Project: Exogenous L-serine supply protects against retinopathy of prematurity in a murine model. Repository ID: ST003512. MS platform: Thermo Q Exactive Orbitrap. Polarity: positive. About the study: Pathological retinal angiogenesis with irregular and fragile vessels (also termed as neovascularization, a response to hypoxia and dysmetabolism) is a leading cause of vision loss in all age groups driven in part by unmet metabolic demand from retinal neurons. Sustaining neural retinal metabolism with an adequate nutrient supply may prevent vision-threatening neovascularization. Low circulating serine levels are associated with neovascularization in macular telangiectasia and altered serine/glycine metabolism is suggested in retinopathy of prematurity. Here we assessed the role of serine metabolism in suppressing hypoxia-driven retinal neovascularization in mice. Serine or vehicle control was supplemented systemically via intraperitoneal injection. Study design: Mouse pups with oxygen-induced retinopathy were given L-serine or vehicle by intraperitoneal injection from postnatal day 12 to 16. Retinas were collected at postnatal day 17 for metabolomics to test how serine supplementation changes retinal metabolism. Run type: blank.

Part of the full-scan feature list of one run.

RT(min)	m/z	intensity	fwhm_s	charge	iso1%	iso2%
26.85	299.0190	8.3e3	45	-	-	-
26.85	111.0806	5.9e3	23	-	-	-
26.87	144.9500	1.7e4	52	-	-	-
26.87	89.0714	6.6e3	16	-	-	-
26.89	74.0853	1.6e4	59	-	-	-
26.89	298.0209	6.7e3	40	-	-	-
26.89	243.2061	5.9e3	71	-	-	-
26.92	212.8964	8.6e3	56	-	-	-
26.92	154.1335	6.4e3	22	-	-	-
26.92	165.1131	6.1e3	8	-	-	-
26.94	139.0573	5.9e3	16	-	-	-
26.94	126.0661	5.6e3	27	-	-	-
26.96	356.8794	5.9e3	21	-	-	-
26.96	124.1120	5.7e3	49	-	-	-
26.99	331.0631	5.6e3	10	-	-	-
27.01	145.0142	1.3e4	14	-	-	-
27.01	74.1088	1.2e4	14	-	-	-
27.01	153.0906	6.8e3	88	-	-	-
27.01	78.3376	6.3e3	12	-	-	-
27.01	353.8923	6.3e3	44	-	-	-
27.01	204.9003	6.2e3	12	-	-	-
27.01	324.1465	6.1e3	38	-	-	-
27.03	137.1071	9.1e3	63	-	-	-
27.03	131.1177	7.6e3	36	-	-	-
27.03	210.8982	7.5e3	60	-	-	-
27.03	73.0654	7.4e3	84	-	-	-
27.03	109.0762	7.1e3	19	-	-	-
27.05	138.0911	6.5e3	56	-	-	-
27.05	90.0554	5.8e3	25	-	-	-
27.08	99.5315	8.0e3	42	-	-	-
27.08	138.0547	5.7e3	16	-	-	-
27.10	98.0092	5.9e3	85	-	-	-
27.12	192.1589	6.6e3	40	-	-	-
27.15	356.2898	6.5e3	173	-	-	-
27.15	331.0630	6.5e3	16	-	-	-
27.15	185.1168	5.7e3	33	-	-	-
27.17	175.0572	5.7e3	42	-	-	-
27.21	249.0238	9.7e3	128	-	-	-
27.24	256.9719	6.7e3	49	-	-	-
27.24	115.0867	6.2e3	18	-	-	-
27.24	121.0145	5.6e3	62	-	-	-
27.26	74.0856	1.3e4	26	-	-	-
27.26	263.9096	6.6e3	103	-	-	-
27.26	299.0191	6.4e3	15	-	-	-
27.28	145.0141	1.3e4	14	-	-	-
27.28	74.1088	1.2e4	12	-	-	-
27.28	382.3153	5.9e3	19	-	-	-
27.28	298.0210	5.8e3	10	-	-	-
27.28	204.9003	5.7e3	56	-	-	-
27.37	317.9772	7.0e3	30	-	-	-
27.37	164.1359	6.0e3	90	-	-	-
27.37	95.0495	5.9e3	30	-	-	-
27.37	233.0624	5.9e3	88	-	-	-
27.37	158.1172	5.8e3	53	-	-	-
27.42	122.0079	8.8e3	59	-	-	-
27.42	161.0624	6.8e3	69	-	-	-
27.42	172.1691	5.6e3	38	-	-	-
27.46	255.9741	7.2e3	243	-	-	-
27.49	89.9404	5.8e3	64	-	-	-
27.51	138.0547	6.7e3	65	-	-	-
27.51	120.0808	6.4e3	33	-	-	-
27.51	338.8691	5.9e3	108	-	-	-
27.51	311.2613	5.8e3	18	-	-	-
27.51	198.9913	5.6e3	22	-	-	-
27.53	154.1335	7.0e3	162	-	-	-
27.53	299.0190	6.0e3	43	-	-	-
27.53	109.0762	5.6e3	28	-	-	-
27.56	318.9747	6.7e3	92	-	-	-
27.56	391.9597	6.1e3	25	-	-	-
27.56	318.9379	6.1e3	28	-	-	-
27.56	195.0871	5.6e3	14	-	-	-
27.58	174.1597	6.7e3	137	-	-	-
27.58	182.1648	6.2e3	64	-	-	-
27.63	103.9555	5.0e4	19	-	-	-
27.63	187.1436	7.7e3	197	-	-	-
27.63	78.3377	6.5e3	33	-	-	-
27.65	100.0396	5.8e3	70	-	-	-
27.65	83.0860	5.6e3	15	-	-	-
27.67	374.8403	6.5e3	40	-	-	-
27.67	90.0554	6.2e3	62	-	-	-
27.70	197.0079	6.4e3	78	-	-	-
27.72	84.4530	6.9e3	92	-	-	-
27.74	145.0138	1.5e4	14	-	-	-
27.74	375.8743	8.5e3	245	-	-	-
27.74	227.1132	6.8e3	41	-	-	-
27.74	324.1465	6.6e3	82	-	-	-
27.74	179.0633	6.0e3	85	-	-	-
27.74	281.9203	5.6e3	23	-	-	-
27.76	124.1120	5.9e3	14	-	-	-
27.81	314.2680	6.4e3	66	-	-	-
27.81	229.1124	6.0e3	179	-	-	-
27.81	254.9447	5.7e3	64	-	-	-
27.83	317.9776	6.8e3	40	-	-	-
27.83	95.0608	6.6e3	118	-	-	-
27.83	198.9912	5.6e3	23	-	-	-
27.88	182.1647	7.0e3	49	-	-	-
27.88	84.4545	6.6e3	23	-	-	-
27.90	114.0663	6.5e3	92	-	-	-
27.90	115.0867	5.7e3	44	-	-	-
27.90	145.1332	5.6e3	36	-	-	-
27.92	139.0499	7.6e3	40	-	-	-
27.92	134.0122	5.8e3	74	-	-	-
27.92	163.0749	5.7e3	66	-	-	-
27.97	298.9673	6.3e3	41	-	-	-
27.97	318.9378	5.8e3	26	-	-	-
27.99	124.1120	5.7e3	11	-	-	-
28.01	81.0704	5.8e3	33	-	-	-
28.08	356.8796	5.6e3	22	-	-	-
28.11	97.0400	6.9e3	155	-	-	-
28.15	103.9555	4.9e4	23	-	-	-
28.15	144.9500	1.4e4	14	-	-	-
28.15	228.9868	6.2e3	177	-	-	-
28.17	203.1385	6.4e3	96	-	-	-
28.17	255.9740	5.6e3	40	-	-	-
28.20	288.9975	5.7e3	49	-	-	-
28.22	84.4554	6.4e3	36	-	-	-
28.22	195.9765	5.7e3	19	-	-	-
28.24	122.0079	7.8e3	42	-	-	-
28.24	91.0870	7.3e3	37	-	-	-
28.24	391.9595	7.2e3	18	-	-	-
28.27	78.3384	6.9e3	33	-	-	-
28.27	256.9719	5.9e3	33	-	-	-
28.27	139.0574	5.9e3	30	-	-	-
28.29	382.3153	5.7e3	112	-	-	-
28.31	189.1592	6.6e3	36	-	-	-
28.40	203.9551	6.1e3	54	-	-	-
28.40	211.9513	6.1e3	93	-	-	-
28.45	84.4567	6.4e3	33	-	-	-
28.47	78.3384	6.4e3	10	-	-	-
28.49	374.8402	6.7e3	75	-	-	-
28.49	147.0124	6.3e3	33	-	-	-
28.49	98.0092	6.0e3	84	-	-	-
28.52	74.1087	1.4e4	29	-	-	-
28.52	144.9509	1.3e4	31	-	-	-
28.52	166.0971	7.4e3	120	-	-	-
28.52	85.0401	6.3e3	77	-	-	-
28.52	296.0449	6.3e3	56	-	-	-
28.56	145.0139	1.4e4	36	-	-	-
28.56	204.9004	6.6e3	22	-	-	-
28.56	110.0602	5.8e3	37	-	-	-
28.56	195.0871	5.7e3	16	-	-	-
28.56	158.1172	5.7e3	15	-	-	-
28.58	175.0573	6.5e3	67	-	-	-
28.61	103.9555	4.9e4	26	-	-	-
28.61	240.0710	7.6e3	308	-	-	-
28.65	73.0654	7.0e3	56	-	-	-
28.68	195.9677	6.3e3	144	-	-	-
28.68	78.3377	6.2e3	26	-	-	-
28.68	112.0870	5.9e3	12	-	-	-
28.70	300.8844	6.1e3	51	-	-	-
28.77	142.0861	6.6e3	16	-	-	-
28.77	122.0073	5.8e3	14	-	-	-
28.77	192.1590	5.7e3	81	-	-	-
28.79	90.0554	6.1e3	67	-	-	-
28.81	200.9319	5.9e3	18	-	-	-
28.84	195.0871	6.7e3	56	-	-	-
28.84	143.0106	6.6e3	125	-	-	-
28.86	98.0604	6.3e3	19	-	-	-
28.93	134.0123	5.9e3	26	-	-	-
28.98	122.0073	7.6e3	29	-	-	-
28.98	210.8982	6.8e3	73	-	-	-
28.98	88.0955	6.3e3	18	-	-	-
28.98	252.9965	5.7e3	26	-	-	-
29.00	84.4575	6.7e3	21	-	-	-
29.02	138.0911	6.3e3	77	-	-	-
29.09	216.9810	6.7e3	134	-	-	-
29.09	78.3377	5.7e3	29	-	-	-
29.11	124.1120	6.8e3	44	-	-	-
29.11	194.8856	6.6e3	33	-	-	-
29.13	299.0192	6.1e3	51	-	-	-
29.13	213.1591	5.6e3	82	-	-	-
29.16	74.0854	1.6e4	52	-	-	-
29.16	315.2998	6.3e3	25	-	-	-
29.16	153.0906	6.0e3	78	-	-	-
29.18	197.0079	6.3e3	38	-	-	-
29.20	103.9555	4.6e4	16	-	-	-
29.23	171.0993	6.3e3	33	-	-	-
29.23	156.1492	5.7e3	45	-	-	-
29.23	145.1332	5.6e3	34	-	-	-
29.25	144.9503	1.3e4	27	-	-	-
29.25	288.9975	6.0e3	31	-	-	-
29.27	98.0604	5.9e3	10	-	-	-
29.29	122.0075	7.2e3	46	-	-	-
29.34	211.1047	6.9e3	55	-	-	-
29.36	89.9404	5.7e3	41	-	-	-
29.38	84.4589	6.2e3	23	-	-	-
29.41	78.3382	6.4e3	26	-	-	-
29.41	109.0762	5.8e3	47	-	-	-
29.43	413.8710	7.4e3	23	-	-	-
29.43	299.0189	6.2e3	10	-	-	-
29.43	172.1691	5.7e3	23	-	-	-
29.45	88.0955	7.3e3	48	-	-	-
29.45	338.8690	5.8e3	19	-	-	-
29.48	194.1535	5.9e3	49	-	-	-
29.48	143.0105	5.8e3	41	-	-	-
29.48	84.4598	5.7e3	7	-	-	-
29.52	298.9020	5.7e3	31	-	-	-
29.54	74.0856	1.3e4	10	-	-	-
29.70	74.1084	1.6e4	46	-	-	-
29.73	179.0633	6.6e3	44	-	-	-
29.73	311.0036	5.8e3	34	-	-	-
29.75	91.0870	6.1e3	34	-	-	-
29.79	430.8856	5.8e3	20	-	-	-
29.82	283.0515	6.0e3	12	-	-	-
